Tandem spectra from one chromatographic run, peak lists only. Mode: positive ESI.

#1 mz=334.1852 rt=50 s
mass/charge | 317.1519 | 316.2267 | 97.1208 | 101.0560 | 171.0221 | 169.0440 | 115.0684 | 113.0941 | 157.1068 | 149.0629 | 99.0787 | 299.2390 | 274.2180 | 204.1763 | 111.0583 | 167.1191 | 131.0868 | 123.0880 | 271.1822 | 155.1257 | 95.1128 | 129.1523 | 288.1898 | 185.2132 | 139.1179 | 181.1753 | 196.8561 | 183.1357 | 256.2257 | 173.2219 | 147.1311 | 125.1669 | 276.2047 | 259.1908 | 216.9691 | 262.9180
Relative | 100 | 33 | 28 | 25 | 24 | 23 | 20 | 19 | 16 | 15 | 14 | 12 | 11 | 10 | 9 | 9 | 8 | 8 | 8 | 5 | 5 | 5 | 5 | 5 | 4 | 4 | 4 | 4 | 3 | 3 | 3 | 3 | 3 | 3 | 3 | 3

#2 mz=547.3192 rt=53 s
mass/charge | 547.3184 | 529.3511 | 530.3342 | 417.2444 | 512.3559 | 528.5367 | 449.1611 | 489.3650 | 503.3535 | 459.0713 | 487.2718 | 511.3544 | 427.2450 | 341.2104 | 501.4202 | 538.6405 | 473.3043 | 267.1806 | 470.5635 | 359.2307 | 181.1308 | 303.0638 | 309.3202 | 329.2232 | 466.3364 | 374.2083 | 269.0967 | 331.2692 | 484.3322 | 433.1580 | 483.5142 | 443.2595 | 361.2936 | 447.3168 | 457.2676 | 343.1951
Relative | 100 | 79 | 50 | 34 | 24 | 24 | 20 | 14 | 12 | 12 | 11 | 11 | 9 | 9 | 8 | 8 | 8 | 8 | 8 | 7 | 7 | 6 | 6 | 6 | 6 | 6 | 5 | 5 | 5 | 5 | 5 | 5 | 5 | 5 | 5 | 5

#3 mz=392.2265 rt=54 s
mass/charge | 375.1880 | 374.2992 | 357.2496 | 157.1240 | 99.0791 | 113.1277 | 97.0506 | 115.0793 | 329.2926 | 341.2233 | 148.9630 | 123.0896 | 332.2878 | 169.1023 | 109.1322 | 141.0741 | 101.1221 | 171.1131 | 167.0570 | 139.0327 | 130.9945 | 226.9951 | 185.1621 | 373.3506 | 262.2333 | 111.1369 | 347.2315 | 153.1447 | 384.2792 | 155.0594 | 356.2961 | 243.1134 | 348.3080 | 95.0913 | 276.2436 | 215.0721
Relative | 100 | 54 | 34 | 27 | 25 | 22 | 16 | 15 | 14 | 12 | 12 | 11 | 11 | 10 | 9 | 9 | 9 | 8 | 8 | 7 | 7 | 7 | 6 | 6 | 6 | 6 | 6 | 6 | 6 | 6 | 5 | 5 | 5 | 5 | 5 | 5

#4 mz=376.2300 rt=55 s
mass/charge | 359.1624 | 157.0593 | 99.0426 | 341.0529 | 358.4222 | 97.0843 | 113.0410 | 123.0653 | 299.1710 | 316.1927 | 313.1528 | 111.1382 | 169.1769 | 331.1884 | 115.1113 | 171.1956 | 125.1293 | 109.1208 | 127.1327 | 246.2516 | 181.1870 | 101.0723 | 139.1714 | 183.1064 | 137.1468 | 295.2450 | 325.2980 | 164.9254 | 288.3028 | 301.2016 | 330.1676 | 317.1979 | 257.1685 | 271.2943 | 215.1672 | 143.0634
Relative | 100 | 49 | 37 | 37 | 22 | 10 | 9 | 7 | 7 | 7 | 7 | 6 | 6 | 5 | 5 | 5 | 5 | 4 | 4 | 4 | 4 | 3 | 3 | 3 | 3 | 3 | 3 | 3 | 3 | 3 | 2 | 2 | 2 | 2 | 2 | 2

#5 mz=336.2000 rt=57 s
mass/charge | 318.2060 | 319.2060 | 276.3132 | 301.2234 | 300.1307 | 278.2108 | 123.1080 | 113.1291 | 111.1334 | 164.2038 | 222.2549 | 99.1082 | 109.1276 | 273.1276 | 206.1672 | 137.0980 | 159.1392 | 115.0851 | 224.2317 | 131.1205 | 204.2288 | 95.0515 | 101.1337 | 292.2902 | 138.0571 | 150.1046 | 171.0392 | 176.1748 | 122.0583 | 294.1831 | 254.0881 | 167.1913 | 245.1246 | 151.1596 | 185.1385 | 165.9969
Relative | 100 | 58 | 18 | 15 | 12 | 12 | 11 | 11 | 10 | 10 | 9 | 8 | 8 | 8 | 7 | 6 | 6 | 6 | 5 | 5 | 5 | 5 | 5 | 5 | 4 | 4 | 4 | 4 | 3 | 3 | 3 | 3 | 3 | 3 | 3 | 3

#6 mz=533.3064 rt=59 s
mass/charge | 533.2997 | 515.2549 | 524.7537 | 516.2344 | 403.2354 | 435.1501 | 475.2525 | 498.3104 | 473.3341 | 497.4969 | 413.1872 | 445.3851 | 459.2572 | 456.2042 | 345.2542 | 343.1994 | 360.2834 | 527.5167 | 521.7402 | 255.1628 | 226.9814 | 327.2754 | 329.2132 | 442.9331 | 289.1749 | 471.3957 | 489.2979 | 169.1991 | 525.5920 | 315.3116 | 401.1413 | 444.7614 | 391.2040 | 488.1181 | 361.1905 | 179.1135
Relative | 100 | 72 | 58 | 41 | 31 | 23 | 20 | 19 | 16 | 12 | 9 | 8 | 8 | 8 | 8 | 8 | 8 | 7 | 7 | 6 | 6 | 6 | 6 | 6 | 6 | 6 | 6 | 6 | 6 | 6 | 6 | 6 | 6 | 5 | 5 | 5

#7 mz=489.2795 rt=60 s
mass/charge | 471.2845 | 472.2034 | 480.8079 | 454.1706 | 401.1851 | 359.1691 | 445.1954 | 453.1018 | 429.3019 | 412.2561 | 431.3136 | 443.3136 | 244.9622 | 369.3156 | 391.1577 | 303.3025 | 415.1888 | 283.1077 | 377.2397 | 255.2187 | 389.1501 | 427.3074 | 357.2604 | 373.3221 | 270.1780 | 329.1797 | 371.3988 | 239.1855 | 211.0938 | 375.1491 | 470.2634 | 265.1472 | 256.1803 | 285.0250 | 477.7640 | 402.4331
Relative | 100 | 83 | 75 | 21 | 18 | 17 | 16 | 14 | 13 | 12 | 11 | 11 | 9 | 8 | 8 | 8 | 7 | 7 | 7 | 7 | 7 | 6 | 6 | 6 | 6 | 6 | 6 | 6 | 6 | 6 | 6 | 6 | 5 | 5 | 5 | 5

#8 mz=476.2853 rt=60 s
mass/charge | 459.3043 | 460.2444 | 417.2918 | 347.2603 | 419.2899 | 441.4674 | 442.3376 | 458.5219 | 379.0530 | 433.2443 | 389.3494 | 123.1361 | 346.1903 | 403.1759 | 377.1930 | 157.0112 | 400.2484 | 431.2985 | 357.1620 | 319.2562 | 233.1296 | 413.3213 | 113.1421 | 193.2175 | 99.0649 | 275.2375 | 416.2490 | 268.7892 | 265.1003 | 401.3516 | 273.1945 | 305.2561 | 359.2000 | 293.1310 | 415.2175 | 414.3533
Relative | 100 | 85 | 22 | 14 | 14 | 14 | 13 | 13 | 12 | 11 | 11 | 10 | 9 | 8 | 8 | 8 | 8 | 8 | 7 | 7 | 6 | 5 | 5 | 5 | 5 | 5 | 5 | 5 | 4 | 4 | 4 | 4 | 4 | 4 | 4 | 4

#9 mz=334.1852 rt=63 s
mass/charge | 317.1856 | 316.1902 | 101.1319 | 171.0767 | 299.1728 | 115.1394 | 123.1183 | 113.0187 | 169.1278 | 109.1477 | 157.0786 | 99.1247 | 149.1295 | 215.1328 | 167.1243 | 257.2658 | 267.3329 | 204.1950 | 141.0614 | 187.2281 | 131.1562 | 276.2404 | 243.0800 | 274.2831 | 143.1643 | 159.1801 | 124.8386 | 288.2702 | 165.0858 | 139.0778 | 306.3195 | 107.0662 | 262.2664 | 203.2304 | 222.2015 | 174.0766
Relative | 100 | 47 | 35 | 31 | 23 | 23 | 22 | 22 | 21 | 19 | 18 | 14 | 11 | 11 | 8 | 8 | 8 | 7 | 7 | 6 | 6 | 5 | 5 | 5 | 5 | 5 | 5 | 5 | 4 | 4 | 4 | 4 | 3 | 3 | 3 | 3

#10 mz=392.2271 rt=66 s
mass/charge | 375.1672 | 374.1312 | 357.1542 | 113.0450 | 157.1078 | 99.0778 | 97.1028 | 115.0980 | 262.2417 | 169.1551 | 111.1319 | 109.0765 | 123.1067 | 329.2041 | 171.1542 | 341.2593 | 280.2025 | 356.1527 | 331.9606 | 149.0288 | 141.1048 | 101.0151 | 125.1283 | 333.2593 | 347.2573 | 127.0204 | 139.1634 | 155.0831 | 245.1863 | 95.1262 | 383.9354 | 315.1928 | 330.2407 | 151.1531 | 279.3013 | 304.2948
Relative | 100 | 66 | 33 | 24 | 24 | 21 | 14 | 14 | 12 | 11 | 10 | 9 | 9 | 8 | 8 | 8 | 8 | 8 | 8 | 7 | 7 | 6 | 6 | 6 | 6 | 6 | 6 | 5 | 5 | 5 | 5 | 5 | 5 | 4 | 4 | 4

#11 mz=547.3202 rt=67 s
mass/charge | 529.4508 | 530.3449 | 512.0951 | 417.3410 | 528.6457 | 489.2552 | 487.2953 | 449.1263 | 503.1696 | 459.2958 | 427.2584 | 415.2722 | 501.3156 | 343.2664 | 303.3109 | 357.2326 | 471.3578 | 359.3732 | 229.2225 | 538.5629 | 431.4973 | 447.3875 | 443.2692 | 345.2462 | 125.1239 | 291.1697 | 362.2946 | 515.2665 | 373.3226 | 433.2506 | 375.2383 | 311.1930 | 441.3062 | 323.0753 | 485.4308 | 269.2060
Relative | 100 | 61 | 43 | 34 | 33 | 25 | 21 | 21 | 15 | 13 | 13 | 10 | 10 | 8 | 8 | 8 | 8 | 7 | 7 | 7 | 7 | 7 | 7 | 7 | 6 | 6 | 6 | 6 | 6 | 6 | 5 | 5 | 5 | 5 | 5 | 5

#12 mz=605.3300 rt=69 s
mass/charge | 587.4783 | 475.3193 | 586.7925 | 588.3481 | 547.3801 | 570.3141 | 506.9910 | 545.3586 | 245.2597 | 561.3809 | 417.2791 | 431.3734 | 289.2333 | 447.2904 | 473.3143 | 529.4297 | 387.2836 | 403.1391 | 569.4438 | 485.3268 | 517.1760 | 531.3915 | 505.3017 | 491.3160 | 528.5007 | 341.0845 | 487.3365 | 355.1974 | 331.2755 | 546.7313 | 335.1764 | 554.4276 | 365.2098 | 291.2384 | 305.1842 | 345.0585
Relative | 100 | 74 | 58 | 54 | 43 | 34 | 32 | 26 | 26 | 25 | 23 | 23 | 21 | 14 | 13 | 13 | 13 | 13 | 13 | 12 | 11 | 11 | 11 | 10 | 10 | 10 | 10 | 9 | 9 | 9 | 9 | 8 | 8 | 8 | 8 | 8

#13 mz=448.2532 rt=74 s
mass/charge | 431.2632 | 318.1182 | 413.2776 | 430.3689 | 169.0838 | 99.0256 | 109.0181 | 97.0135 | 123.0506 | 157.0291 | 115.0183 | 371.2295 | 113.0086 | 141.1103 | 125.1209 | 204.1328 | 227.0780 | 127.0582 | 385.2921 | 381.2856 | 101.0339 | 111.0897 | 403.4343 | 187.1752 | 301.1659 | 229.0227 | 165.0836 | 171.1676 | 388.2073 | 155.0047 | 153.1030 | 395.2708 | 137.0743 | 167.0377 | 429.1706 | 397.3365
Relative | 100 | 42 | 33 | 29 | 24 | 19 | 18 | 17 | 17 | 14 | 14 | 12 | 11 | 11 | 8 | 8 | 8 | 8 | 8 | 8 | 7 | 7 | 7 | 7 | 6 | 6 | 6 | 6 | 5 | 5 | 5 | 5 | 4 | 4 | 4 | 4

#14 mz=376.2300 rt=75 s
mass/charge | 359.1949 | 157.0776 | 341.2094 | 99.0572 | 358.3275 | 97.0630 | 113.1152 | 122.9878 | 169.1506 | 331.3277 | 316.2265 | 109.1152 | 313.1273 | 299.2513 | 141.1139 | 115.1283 | 127.0507 | 301.1924 | 317.2708 | 171.1761 | 155.1761 | 153.1832 | 215.1317 | 139.0515 | 203.1548 | 281.0834 | 151.0884 | 271.1392 | 323.2310 | 159.1550 | 246.1664 | 285.0996
Relative | 100 | 43 | 34 | 30 | 25 | 11 | 8 | 7 | 7 | 7 | 6 | 6 | 5 | 5 | 5 | 4 | 4 | 4 | 3 | 3 | 3 | 3 | 3 | 3 | 3 | 3 | 2 | 2 | 2 | 2 | 2 | 2

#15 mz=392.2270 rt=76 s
mass/charge | 375.1976 | 374.3539 | 357.1832 | 157.0656 | 113.0778 | 99.0785 | 97.0681 | 111.1020 | 341.2090 | 332.2274 | 114.9243 | 329.1539 | 149.0466 | 101.0573 | 262.2488 | 346.3120 | 141.1064 | 153.1333 | 356.4161 | 280.2725 | 155.1433 | 171.1752 | 384.3442 | 143.1005 | 167.2049 | 279.1662 | 243.2159 | 169.1628 | 137.0158 | 330.2700 | 150.1425 | 315.2704 | 278.2280 | 348.2839 | 333.2664 | 331.2912
Relative | 100 | 75 | 39 | 31 | 30 | 29 | 21 | 17 | 16 | 14 | 14 | 13 | 11 | 10 | 9 | 8 | 8 | 7 | 7 | 7 | 7 | 7 | 7 | 7 | 6 | 6 | 6 | 6 | 6 | 6 | 5 | 5 | 5 | 5 | 5 | 5

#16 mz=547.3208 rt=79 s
mass/charge | 529.2230 | 530.2762 | 417.3176 | 489.3597 | 512.2100 | 449.0569 | 487.3192 | 459.3795 | 538.6725 | 511.1392 | 427.1889 | 501.2752 | 485.3684 | 503.4602 | 535.9977 | 447.4504 | 303.2609 | 483.3997 | 359.1760 | 471.2156 | 375.1237 | 357.2790 | 269.2356 | 343.2683 | 374.2448 | 515.4068 | 361.1379 | 345.2928 | 373.3435 | 355.1613 | 405.3322 | 209.1366 | 267.1924 | 403.2989 | 287.1383 | 300.2264
Relative | 100 | 73 | 50 | 34 | 33 | 31 | 18 | 18 | 18 | 17 | 14 | 13 | 10 | 10 | 9 | 9 | 9 | 8 | 8 | 8 | 8 | 8 | 7 | 7 | 7 | 7 | 6 | 6 | 6 | 6 | 6 | 6 | 6 | 6 | 6 | 6

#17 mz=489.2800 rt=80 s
mass/charge | 489.2770 | 471.2864 | 480.8589 | 472.2683 | 429.3749 | 454.3050 | 401.2907 | 391.1112 | 359.2523 | 357.1453 | 283.1666 | 453.4465 | 431.0827 | 425.4135 | 255.1891 | 413.4197 | 299.1544 | 389.1646 | 477.9792 | 327.2194 | 445.2973 | 251.1300 | 455.2223 | 412.2818 | 343.1390 | 426.3011 | 385.2271 | 444.5041 | 271.2527 | 369.2600 | 269.2011 | 443.3838 | 457.2810 | 169.0663 | 277.1225 | 209.0180
Relative | 100 | 72 | 53 | 52 | 13 | 12 | 12 | 11 | 11 | 8 | 8 | 7 | 7 | 6 | 6 | 6 | 6 | 5 | 5 | 5 | 5 | 5 | 5 | 5 | 5 | 5 | 4 | 4 | 4 | 4 | 4 | 4 | 4 | 4 | 4 | 4

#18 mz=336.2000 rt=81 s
mass/charge | 318.1505 | 319.1279 | 248.1962 | 123.0571 | 115.1057 | 222.1687 | 273.0012 | 301.1905 | 101.1280 | 278.1100 | 97.0703 | 109.0939 | 276.0436 | 290.1735 | 292.2864 | 169.0939 | 99.0840 | 285.0665 | 272.2128 | 156.9936 | 113.0386 | 205.8908 | 275.0142 | 177.2024 | 159.1112 | 179.1685 | 164.1050 | 138.0851 | 155.1799 | 276.8636 | 274.2834 | 187.2029 | 173.1104 | 178.0677 | 201.2150 | 168.1873
Relative | 100 | 33 | 15 | 15 | 14 | 11 | 11 | 10 | 9 | 9 | 9 | 8 | 8 | 8 | 7 | 7 | 7 | 7 | 6 | 6 | 5 | 5 | 5 | 4 | 4 | 4 | 4 | 4 | 4 | 4 | 3 | 3 | 3 | 3 | 3 | 3

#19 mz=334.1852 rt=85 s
mass/charge | 317.0937 | 316.1862 | 171.1955 | 101.1241 | 113.0992 | 169.0992 | 115.0744 | 299.1475 | 109.1454 | 98.9908 | 149.0354 | 204.1029 | 111.1122 | 123.1375 | 167.1514 | 215.2472 | 274.1840 | 298.1777 | 155.0949 | 157.0856 | 95.1103 | 139.1579 | 276.2650 | 127.0427 | 131.1653 | 125.1183 | 271.1503 | 199.2007 | 185.1215 | 153.1825 | 306.3212 | 229.1625 | 257.1767 | 243.1559 | 209.2257 | 164.9964
Relative | 100 | 49 | 28 | 25 | 21 | 19 | 18 | 15 | 15 | 13 | 11 | 11 | 11 | 10 | 10 | 9 | 7 | 6 | 6 | 6 | 6 | 5 | 5 | 5 | 4 | 4 | 4 | 4 | 4 | 3 | 3 | 3 | 3 | 3 | 3 | 3

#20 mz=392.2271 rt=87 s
mass/charge | 375.1657 | 374.1416 | 357.2682 | 99.0489 | 113.0324 | 157.1542 | 97.1170 | 329.2081 | 123.0945 | 171.1411 | 101.1295 | 127.0950 | 332.2449 | 111.1046 | 148.9865 | 169.0983 | 262.2983 | 341.2359 | 280.1821 | 131.0486 | 95.0735 | 315.2122 | 347.1689 | 125.1041 | 167.1794 | 348.3439 | 153.1064 | 364.2126 | 137.0732 | 141.1110 | 320.9750 | 245.1586 | 279.1466 | 325.1996 | 150.0709 | 318.2070
Relative | 100 | 55 | 27 | 21 | 21 | 17 | 15 | 13 | 11 | 9 | 9 | 8 | 8 | 8 | 8 | 7 | 7 | 7 | 6 | 6 | 6 | 5 | 5 | 5 | 5 | 5 | 4 | 4 | 4 | 4 | 4 | 4 | 4 | 4 | 3 | 3

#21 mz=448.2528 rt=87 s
mass/charge | 431.2425 | 318.1361 | 413.2136 | 169.0567 | 430.4076 | 115.1044 | 99.0345 | 122.9993 | 157.0824 | 109.0817 | 113.0701 | 371.2678 | 111.1021 | 97.1113 | 385.2442 | 187.1656 | 141.0338 | 204.1534 | 381.2136 | 388.2712 | 101.0621 | 125.0555 | 301.1996 | 171.0544 | 429.4995 | 403.2725 | 185.1264 | 167.1020 | 137.1599 | 127.1055 | 229.1746 | 153.0664 | 373.2414 | 165.1375 | 131.0063 | 143.1145
Relative | 100 | 36 | 29 | 26 | 24 | 17 | 17 | 14 | 14 | 14 | 13 | 13 | 11 | 10 | 10 | 9 | 9 | 8 | 8 | 8 | 7 | 6 | 6 | 6 | 6 | 6 | 5 | 5 | 5 | 5 | 5 | 5 | 4 | 4 | 4 | 4

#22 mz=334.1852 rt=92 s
mass/charge | 317.2478 | 316.1923 | 169.1469 | 171.2172 | 97.1243 | 101.0308 | 115.1032 | 113.1356 | 215.1851 | 99.0703 | 149.0818 | 123.1601 | 299.2655 | 157.0739 | 167.0870 | 141.1321 | 257.1987 | 131.1242 | 204.1584 | 165.1214 | 187.1678 | 109.1236 | 139.0594 | 288.2301 | 270.9230 | 289.2272 | 306.3089 | 274.2418 | 225.2412 | 298.2844 | 290.2199 | 237.2744 | 267.2222 | 127.1215 | 227.2869 | 219.1055
Relative | 100 | 30 | 30 | 29 | 28 | 24 | 20 | 20 | 19 | 19 | 19 | 15 | 15 | 11 | 11 | 11 | 11 | 9 | 9 | 8 | 8 | 8 | 7 | 7 | 7 | 6 | 6 | 5 | 5 | 5 | 4 | 4 | 4 | 4 | 4 | 3

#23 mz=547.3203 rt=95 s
mass/charge | 529.4979 | 530.3561 | 417.2850 | 528.6577 | 449.1446 | 489.3087 | 487.3578 | 512.3054 | 427.2821 | 511.3576 | 536.3432 | 255.1863 | 431.0697 | 503.3083 | 415.2856 | 459.2977 | 357.2506 | 471.3593 | 319.2505 | 501.2445 | 447.4069 | 361.2247 | 359.0984 | 433.1978 | 485.4016 | 211.2213 | 123.1134 | 236.9524 | 475.2260 | 515.3900 | 347.3066 | 229.2241 | 484.3713 | 419.2317 | 343.3155 | 372.3900
Relative | 100 | 52 | 46 | 32 | 31 | 29 | 25 | 19 | 16 | 15 | 15 | 14 | 13 | 12 | 11 | 10 | 10 | 9 | 9 | 8 | 8 | 8 | 8 | 8 | 8 | 7 | 7 | 7 | 7 | 7 | 7 | 7 | 7 | 6 | 6 | 6

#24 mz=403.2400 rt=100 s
mass/charge | 385.3070 | 386.1890 | 343.2083 | 368.2775 | 283.2716 | 367.3005 | 329.1965 | 358.4082 | 305.1404 | 384.4542 | 271.1875 | 255.1378 | 361.1478 | 326.2935 | 345.2481 | 299.1984 | 197.1398 | 275.2115 | 239.1641 | 340.1847 | 233.1047 | 313.2036 | 213.1407 | 113.0655 | 359.3388 | 375.3000 | 341.2036 | 303.1825 | 315.2078 | 297.1089 | 394.9444 | 123.1241 | 199.1908 | 208.7760 | 235.2459 | 269.2106
Relative | 100 | 85 | 30 | 23 | 21 | 20 | 16 | 13 | 12 | 12 | 11 | 11 | 9 | 9 | 9 | 8 | 8 | 8 | 7 | 7 | 6 | 6 | 6 | 6 | 6 | 5 | 5 | 5 | 5 | 5 | 5 | 5 | 5 | 5 | 5 | 5

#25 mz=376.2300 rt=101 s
mass/charge | 359.1749 | 157.0381 | 341.1190 | 99.0291 | 358.3489 | 113.0273 | 97.0805 | 169.0644 | 115.0329 | 123.0989 | 299.2133 | 109.0634 | 111.1319 | 171.0730 | 313.2177 | 141.0241 | 127.0889 | 357.4141 | 125.0897 | 101.1226 | 300.9162 | 155.0386 | 316.2155 | 246.1632 | 215.1735 | 136.9996 | 153.1990 | 331.1568 | 271.2517 | 139.1097 | 325.1619 | 183.1150 | 317.0034 | 243.2186 | 195.2200 | 272.9442
Relative | 100 | 52 | 36 | 33 | 29 | 11 | 10 | 8 | 7 | 7 | 7 | 6 | 6 | 6 | 5 | 5 | 5 | 4 | 4 | 4 | 4 | 4 | 3 | 3 | 3 | 3 | 3 | 3 | 3 | 3 | 3 | 2 | 2 | 2 | 2 | 2

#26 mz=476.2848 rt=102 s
mass/charge | 459.1956 | 460.2603 | 419.1907 | 417.2141 | 442.2509 | 347.2723 | 431.3502 | 378.9987 | 433.1705 | 389.3416 | 441.3944 | 346.3748 | 123.0406 | 377.1891 | 363.2660 | 415.2954 | 400.1779 | 345.0628 | 113.0778 | 357.1763 | 191.1232 | 401.2762 | 249.1390 | 375.2390 | 305.2421 | 197.1355 | 293.1836 | 435.2705 | 426.3189 | 169.1238 | 307.1922 | 413.3835 | 319.3261 | 111.0978 | 349.1952 | 216.1681
Relative | 100 | 60 | 19 | 15 | 12 | 11 | 9 | 8 | 8 | 8 | 7 | 7 | 7 | 6 | 5 | 5 | 5 | 5 | 4 | 4 | 4 | 4 | 4 | 4 | 4 | 4 | 4 | 3 | 3 | 3 | 3 | 3 | 3 | 3 | 3 | 3

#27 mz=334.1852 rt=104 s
mass/charge | 317.1181 | 316.2976 | 97.0632 | 101.0182 | 99.0460 | 113.0877 | 115.0005 | 169.0891 | 156.9935 | 299.1573 | 149.1191 | 167.0053 | 171.1266 | 123.1516 | 289.0789 | 271.2234 | 141.1242 | 111.0103 | 215.1491 | 274.1521 | 131.0515 | 155.1656 | 139.1028 | 153.1276 | 306.2129 | 187.2033 | 239.2082 | 219.0585 | 158.9032 | 260.2565 | 129.1140 | 125.0101 | 164.9809 | 259.1716 | 127.0766 | 207.0601
Relative | 100 | 64 | 48 | 38 | 28 | 28 | 25 | 25 | 23 | 21 | 21 | 19 | 17 | 16 | 14 | 13 | 13 | 11 | 11 | 10 | 9 | 9 | 9 | 7 | 6 | 6 | 6 | 5 | 5 | 5 | 5 | 5 | 4 | 4 | 4 | 4

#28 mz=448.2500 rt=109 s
mass/charge | 431.2908 | 430.5188 | 318.2061 | 413.3495 | 169.1198 | 99.0606 | 123.0837 | 115.0705 | 157.1634 | 113.0704 | 204.1513 | 371.2433 | 141.1464 | 111.1135 | 397.3021 | 109.1410 | 127.1644 | 187.1461 | 125.0619 | 381.3271 | 385.3045 | 137.1289 | 229.1576 | 301.1609 | 165.0947 | 357.2383 | 395.2789 | 403.3418 | 227.1242 | 215.1962 | 131.0309 | 388.3126 | 290.2005 | 429.3232 | 101.0972 | 143.1337
Relative | 100 | 44 | 43 | 35 | 32 | 18 | 17 | 17 | 16 | 15 | 12 | 12 | 12 | 11 | 10 | 9 | 9 | 8 | 8 | 7 | 7 | 7 | 7 | 7 | 6 | 6 | 6 | 6 | 6 | 6 | 6 | 5 | 5 | 5 | 5 | 5

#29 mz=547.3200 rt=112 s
mass/charge | 529.4553 | 530.3864 | 417.1906 | 528.5707 | 487.2069 | 512.2234 | 489.2510 | 427.0481 | 459.2203 | 503.3969 | 536.5791 | 449.1071 | 470.2441 | 473.1497 | 501.3561 | 485.3997 | 471.3605 | 229.2404 | 415.1313 | 538.6794 | 245.1572 | 361.2744 | 511.5293 | 281.2342 | 287.1683 | 357.2285 | 343.1068 | 359.2698 | 457.1173 | 401.2787 | 123.0694 | 416.3443 | 183.1231 | 443.3835 | 273.2101 | 447.2449
Relative | 100 | 68 | 52 | 32 | 26 | 26 | 21 | 18 | 16 | 14 | 13 | 13 | 13 | 12 | 11 | 11 | 11 | 10 | 9 | 9 | 9 | 9 | 8 | 7 | 7 | 7 | 7 | 7 | 6 | 6 | 6 | 6 | 6 | 6 | 6 | 6

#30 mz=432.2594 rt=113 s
mass/charge | 416.2700 | 415.3209 | 375.3062 | 397.2633 | 373.3073 | 398.2664 | 321.0891 | 387.2880 | 356.2527 | 389.4171 | 96.9810 | 335.1046 | 323.0341 | 388.2876 | 113.0950 | 345.2895 | 303.2798 | 313.3143 | 382.3088 | 275.2958 | 414.3275 | 359.1222 | 123.0553 | 165.0428 | 355.4040 | 167.1525 | 405.3966 | 249.2392 | 181.0705 | 125.1632 | 293.2731 | 333.2088 | 331.2208 | 291.1862 | 371.3596 | 233.0828
Relative | 100 | 90 | 18 | 15 | 13 | 12 | 12 | 10 | 9 | 9 | 8 | 8 | 8 | 7 | 7 | 7 | 7 | 7 | 7 | 6 | 6 | 6 | 6 | 6 | 5 | 5 | 5 | 5 | 5 | 5 | 5 | 4 | 4 | 4 | 4 | 4

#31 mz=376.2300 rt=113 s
mass/charge | 359.1699 | 157.0555 | 341.1648 | 99.0289 | 358.2426 | 97.0898 | 113.0860 | 316.0251 | 169.1785 | 299.0669 | 123.0685 | 115.1230 | 313.1620 | 331.3543 | 155.1383 | 111.1054 | 325.2236 | 141.1259 | 109.1400 | 246.1820 | 340.3429 | 171.1040 | 215.1642 | 139.1402 | 125.1510 | 126.9982 | 137.1283 | 201.0003 | 229.1808 | 357.1820 | 271.2355 | 181.1688 | 153.0972 | 165.1496 | 213.0837 | 301.1298
Relative | 100 | 54 | 39 | 37 | 24 | 13 | 12 | 9 | 9 | 8 | 8 | 7 | 6 | 6 | 6 | 5 | 5 | 5 | 5 | 5 | 4 | 4 | 4 | 4 | 3 | 3 | 3 | 3 | 3 | 3 | 3 | 3 | 3 | 2 | 2 | 2

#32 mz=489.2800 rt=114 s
mass/charge | 471.2862 | 480.8424 | 472.3222 | 454.3289 | 359.2599 | 391.1269 | 429.2391 | 431.3623 | 443.3553 | 453.4893 | 401.2466 | 373.1654 | 415.2678 | 412.4083 | 426.3325 | 357.1993 | 343.2651 | 385.3772 | 283.2545 | 375.3729 | 427.4966 | 271.2093 | 470.1208 | 279.1908 | 253.0562 | 181.1335 | 459.2641 | 227.1702 | 195.0842 | 369.2108 | 297.1373 | 197.1340 | 270.1642 | 361.0316 | 285.1751 | 457.3168
Relative | 100 | 81 | 77 | 26 | 21 | 19 | 18 | 13 | 13 | 13 | 12 | 12 | 11 | 10 | 10 | 9 | 9 | 9 | 8 | 8 | 8 | 8 | 7 | 7 | 7 | 7 | 7 | 7 | 6 | 6 | 6 | 6 | 6 | 6 | 6 | 5

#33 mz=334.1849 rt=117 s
mass/charge | 317.1275 | 316.2556 | 171.1278 | 101.1395 | 113.0898 | 169.1347 | 115.1027 | 149.1055 | 167.1247 | 109.0788 | 299.1689 | 157.1471 | 123.1071 | 215.2309 | 111.0887 | 187.1892 | 204.1468 | 274.1487 | 271.1025 | 131.1039 | 155.1221 | 298.2840 | 141.1156 | 246.1370 | 139.0728 | 125.1426 | 292.1589 | 95.1305 | 185.1040 | 112.0063 | 290.0953 | 267.0703 | 129.1092 | 232.1158 | 276.2339 | 176.1876
Relative | 100 | 43 | 38 | 34 | 32 | 22 | 19 | 18 | 17 | 15 | 15 | 15 | 13 | 12 | 12 | 12 | 11 | 10 | 10 | 10 | 8 | 8 | 8 | 7 | 7 | 6 | 5 | 5 | 5 | 5 | 4 | 4 | 4 | 4 | 4 | 4

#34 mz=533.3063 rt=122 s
mass/charge | 524.8627 | 515.3915 | 516.3043 | 403.1999 | 473.2107 | 498.3410 | 475.3677 | 445.2415 | 435.0805 | 527.5430 | 413.2265 | 514.6131 | 343.1906 | 487.4153 | 335.2252 | 497.4343 | 271.2329 | 360.2870 | 459.4182 | 521.9548 | 329.2871 | 489.3896 | 385.1732 | 345.2087 | 303.0741 | 419.3660 | 227.1602 | 183.1653 | 289.2226 | 347.2444 | 503.4161 | 233.2347 | 361.2595 | 431.2374 | 286.2410 | 470.3569
Relative | 100 | 93 | 66 | 48 | 33 | 28 | 26 | 23 | 20 | 19 | 17 | 15 | 14 | 13 | 12 | 12 | 12 | 11 | 11 | 10 | 10 | 10 | 10 | 9 | 9 | 8 | 8 | 8 | 8 | 8 | 8 | 7 | 7 | 7 | 7 | 7

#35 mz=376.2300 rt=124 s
mass/charge | 359.1673 | 157.0577 | 341.0732 | 99.0369 | 358.3369 | 97.0479 | 113.1022 | 123.0405 | 169.0897 | 115.0089 | 141.0907 | 313.0617 | 125.0975 | 111.1225 | 109.1269 | 127.1150 | 299.1633 | 246.2053 | 136.9964 | 301.1727 | 101.1233 | 171.0627 | 316.1599 | 331.2588 | 273.0646 | 183.1562 | 325.1793 | 317.1828 | 227.1852 | 181.0164 | 271.0218 | 229.1458 | 143.1472 | 263.1508 | 155.0531 | 153.1013
Relative | 100 | 55 | 43 | 32 | 22 | 9 | 8 | 8 | 7 | 6 | 6 | 6 | 6 | 5 | 5 | 5 | 5 | 5 | 5 | 5 | 4 | 4 | 4 | 3 | 3 | 3 | 3 | 3 | 3 | 2 | 2 | 2 | 2 | 2 | 2 | 2

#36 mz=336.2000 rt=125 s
mass/charge | 318.1871 | 319.2870 | 300.2874 | 115.0968 | 99.0582 | 248.2811 | 276.2148 | 218.2561 | 294.2770 | 167.2191 | 131.0508 | 301.2948 | 153.1700 | 234.0633 | 243.1870 | 113.1202 | 278.2874 | 101.0367 | 285.1185 | 203.8545 | 293.2361 | 95.0202 | 224.2306 | 157.1398 | 155.1072 | 200.9973 | 291.3313 | 171.2007 | 79.0283 | 249.1526 | 206.1260 | 183.2216 | 185.1305 | 195.1826 | 280.2585 | 137.0781
Relative | 100 | 33 | 16 | 14 | 13 | 11 | 11 | 10 | 9 | 8 | 8 | 7 | 7 | 7 | 7 | 7 | 7 | 6 | 6 | 6 | 6 | 5 | 5 | 5 | 5 | 5 | 4 | 4 | 4 | 4 | 4 | 4 | 4 | 3 | 3 | 3

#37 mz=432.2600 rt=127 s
mass/charge | 415.2614 | 397.1710 | 414.3981 | 99.1340 | 302.2161 | 355.1943 | 381.2613 | 113.0517 | 111.0795 | 369.1984 | 123.0971 | 171.1733 | 415.8990 | 153.0895 | 169.0885 | 109.1405 | 227.1220 | 115.1537 | 320.9595 | 125.0714 | 157.1419 | 387.2200 | 127.0971
Relative | 100 | 15 | 9 | 6 | 6 | 5 | 5 | 4 | 4 | 4 | 4 | 3 | 3 | 3 | 3 | 3 | 3 | 3 | 2 | 2 | 2 | 2 | 2

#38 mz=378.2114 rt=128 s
mass/charge | 99.0529 | 360.3829 | 361.2109 | 157.1165 | 115.1441 | 113.0361 | 141.1671 | 248.2347 | 101.0842 | 111.0730 | 123.1506 | 343.2530 | 142.1026 | 318.2304 | 359.4150 | 231.2567 | 159.1555 | 334.3384 | 327.1544 | 155.0991 | 256.9876 | 342.3724 | 137.0633 | 85.1074 | 316.2320 | 171.0733 | 315.3447 | 167.1729 | 125.1254 | 191.2009 | 290.2468 | 250.2620 | 114.1499 | 174.2142 | 349.8379 | 302.8728
Relative | 100 | 92 | 83 | 79 | 78 | 65 | 59 | 57 | 43 | 41 | 40 | 38 | 35 | 32 | 28 | 28 | 23 | 19 | 19 | 17 | 17 | 16 | 16 | 15 | 15 | 11 | 10 | 10 | 10 | 10 | 9 | 9 | 9 | 8 | 8 | 8

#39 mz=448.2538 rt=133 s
mass/charge | 431.2620 | 318.2077 | 413.3017 | 430.4092 | 169.0289 | 113.0251 | 115.0697 | 157.1929 | 99.0523 | 123.0744 | 109.1236 | 97.0525 | 371.2491 | 204.1950 | 141.1371 | 403.2393 | 111.0476 | 187.0770 | 301.2613 | 101.0176 | 385.2632 | 429.4543 | 125.0789 | 397.3714 | 137.0667 | 357.3438 | 229.1124 | 381.1964 | 171.0096 | 290.2055 | 127.1473 | 211.2185 | 165.1838 | 412.0685 | 227.1353 | 395.2485
Relative | 100 | 39 | 33 | 33 | 23 | 18 | 17 | 16 | 15 | 14 | 14 | 13 | 13 | 12 | 10 | 9 | 9 | 9 | 8 | 8 | 8 | 7 | 6 | 6 | 6 | 6 | 6 | 6 | 6 | 6 | 6 | 5 | 5 | 5 | 4 | 4

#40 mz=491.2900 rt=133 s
mass/charge | 473.1986 | 474.3265 | 431.2936 | 361.2801 | 456.3376 | 433.2064 | 403.3324 | 393.1813 | 455.1657 | 429.4184 | 445.3457 | 391.3070 | 291.2583 | 377.1854 | 447.4180 | 389.2219 | 245.2890 | 347.2018 | 371.2387 | 435.3531 | 482.5066 | 428.3967 | 417.3189 | 123.1449 | 229.2871 | 277.2257 | 446.3807 | 364.2405 | 181.1351 | 303.1393 | 157.0843 | 285.0393 | 333.1871 | 305.1744 | 279.1773 | 319.1629
Relative | 100 | 76 | 21 | 16 | 16 | 15 | 15 | 12 | 11 | 9 | 9 | 7 | 7 | 7 | 7 | 6 | 6 | 6 | 6 | 6 | 6 | 6 | 6 | 6 | 5 | 5 | 5 | 5 | 5 | 5 | 4 | 4 | 4 | 4 | 4 | 4

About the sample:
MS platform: LTQ Velos ETD
Method: LC-MS/MS lipidomics, positive mode
Run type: blank
Data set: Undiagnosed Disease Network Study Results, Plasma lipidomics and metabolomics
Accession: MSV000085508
